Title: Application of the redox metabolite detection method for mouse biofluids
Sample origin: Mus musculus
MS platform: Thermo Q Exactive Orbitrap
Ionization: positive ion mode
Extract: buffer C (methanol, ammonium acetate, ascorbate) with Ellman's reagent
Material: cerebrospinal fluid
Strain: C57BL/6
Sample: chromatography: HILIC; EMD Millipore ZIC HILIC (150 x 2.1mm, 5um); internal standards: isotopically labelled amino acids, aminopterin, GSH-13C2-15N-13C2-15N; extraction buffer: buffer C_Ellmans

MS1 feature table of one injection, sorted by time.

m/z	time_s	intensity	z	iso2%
75.093	912	3.9e4	-	-
262.143	912	2.2e4	-	-
129.066	912	2.1e4	-	-
480.233	912	1.9e4	-	-
533.387	912	1.8e4	-	-
165.091	912	1.7e4	-	-
144.138	914	8.4e4	-	-
358.979	914	3.3e4	-	-
194.154	914	3.1e4	-	-
468.389	914	3.0e4	-	-
232.042	914	2.7e4	-	-
577.413	914	2.4e4	-	-
209.165	914	2.3e4	-	-
344.227	914	2.0e4	-	-
181.170	914	1.9e4	-	-
170.154	914	1.8e4	-	-
126.103	914	1.8e4	-	-
140.082	914	1.7e4	-	-
197.008	915	3.9e4	-	-
195.974	915	3.8e4	-	-
449.366	915	3.5e4	-	-
155.982	915	2.2e4	-	-
422.337	915	2.0e4	-	-
188.941	915	2.0e4	-	-
266.914	915	1.9e4	-	-
405.299	918	1.8e4	-	-
225.196	920	3.0e4	-	-
179.990	920	2.1e4	-	-
140.118	921	4.0e4	-	-
127.112	921	2.8e4	-	-
208.133	921	2.5e4	-	-
159.065	921	2.2e4	-	-
439.220	921	1.9e4	-	-
157.086	921	1.7e4	-	-
189.134	923	4.7e4	-	-
220.919	923	3.4e4	-	-
300.201	923	2.7e4	-	-
126.091	923	2.6e4	-	-
183.138	923	2.3e4	-	-
121.086	923	2.1e4	-	-
346.981	923	1.9e4	-	-
169.170	924	2.4e4	-	-
129.091	924	2.3e4	-	-
333.334	926	2.5e4	-	-
292.908	926	2.0e4	-	-
354.284	926	1.8e4	-	-
375.902	926	1.7e4	-	-
153.127	927	2.7e4	-	-
74.113	927	2.7e4	-	-
101.071	927	2.7e4	-	-
332.005	927	2.5e4	-	-
143.081	927	2.4e4	-	-
87.044	927	2.2e4	-	-
155.154	927	2.2e4	-	-
308.279	927	1.9e4	-	-
118.050	927	1.8e4	-	-
140.082	927	1.8e4	-	-
84.044	927	1.7e4	-	-
139.018	929	1.0e5	-	-
162.929	929	8.4e4	-	-
374.062	929	4.7e4	-	-
89.107	929	3.0e4	-	-
154.123	929	2.3e4	-	-
362.209	929	2.2e4	-	-
104.107	929	2.1e4	-	-
261.946	929	2.0e4	-	-
260.912	930	3.2e4	-	-
180.102	930	2.4e4	-	-
154.050	930	2.1e4	-	-
153.102	930	1.7e4	-	-
708.487	932	2.7e4	-	-
137.096	932	2.3e4	-	-
273.253	932	2.0e4	-	-
156.102	933	2.7e4	-	-
278.247	933	2.4e4	-	-
173.201	933	2.3e4	-	-
522.280	933	1.9e4	-	-
127.123	933	1.7e4	-	-
143.118	935	3.3e4	-	-
196.133	936	1.9e4	-	-
129.139	936	1.9e4	-	-
193.122	938	3.1e4	-	-
126.103	938	2.3e4	-	-
112.039	938	2.3e4	-	-
418.893	938	1.9e4	-	-
256.175	938	1.8e4	-	-
195.138	938	1.7e4	-	-
124.112	939	3.9e4	-	-
196.126	939	2.5e4	-	-
137.071	939	2.0e4	-	-
139.018	941	1.1e5	-	-
165.139	941	2.3e4	-	-
173.117	941	2.0e4	-	-
200.128	941	1.8e4	-	-
284.149	942	2.2e4	-	-
88.112	942	2.0e4	-	-
98.984	944	3.8e4	-	-
285.200	944	2.9e4	-	-
164.136	944	2.3e4	-	-
210.112	944	2.2e4	-	-
